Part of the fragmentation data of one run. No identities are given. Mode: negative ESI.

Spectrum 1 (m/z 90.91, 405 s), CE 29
**Abundant (20-100%)** 90.85
**Low abundance (0-5%)** 70.79,88.84

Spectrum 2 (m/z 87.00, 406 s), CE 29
**Abundant (20-100%)** 86.81
**Less abundant (5-20%)** 85.87

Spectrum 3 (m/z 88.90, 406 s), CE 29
**Abundant (20-100%)** 88.74
**Less abundant (5-20%)** 87.78

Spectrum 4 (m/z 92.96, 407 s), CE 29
**Abundant (20-100%)** 92.78
**Low abundance (0-5%)** 72.90,73.96,89.96

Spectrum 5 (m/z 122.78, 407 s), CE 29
**Abundant (20-100%)** 122.90
**Less abundant (5-20%)** 103.82,104.81
**Low abundance (0-5%)** 77.70,78.99,92.13

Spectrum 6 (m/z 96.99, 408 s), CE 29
**Abundant (20-100%)** 96.68
**Low abundance (0-5%)** 52.67,78.90

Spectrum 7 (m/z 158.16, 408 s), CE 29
**Abundant (20-100%)** 158.09
**Low abundance (0-5%)** 96.97,110.95,112.90,128.84,139.06

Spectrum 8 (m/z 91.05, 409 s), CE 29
**Abundant (20-100%)** 90.66
**Low abundance (0-5%)** 88.91

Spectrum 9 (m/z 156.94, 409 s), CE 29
**Abundant (20-100%)** 156.95
**Low abundance (0-5%)** 110.86,111.89,112.85,138.96

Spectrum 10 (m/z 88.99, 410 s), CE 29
**Abundant (20-100%)** 88.70
**Low abundance (0-5%)** 87.69

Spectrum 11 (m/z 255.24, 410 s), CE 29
**Abundant (20-100%)** 255.22
**Less abundant (5-20%)** 210.90,237.15
**Low abundance (0-5%)** 147.02,154.38,195.39,197.97,210.21,224.38,225.28,228.80,241.02,242.12,246.87

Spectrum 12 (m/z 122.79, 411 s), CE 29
**Abundant (20-100%)** 122.91
**Less abundant (5-20%)** 77.82,103.89,104.64
**Low abundance (0-5%)** 59.90,92.97,93.87,94.87,102.03

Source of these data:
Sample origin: Nicotiana tabacum
Method: LC-MS negative ion mode, Thermo LTQ
Material: leaf
Strain: White Burley
Data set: M-CMV infected Nicotiana tabacum
Accession: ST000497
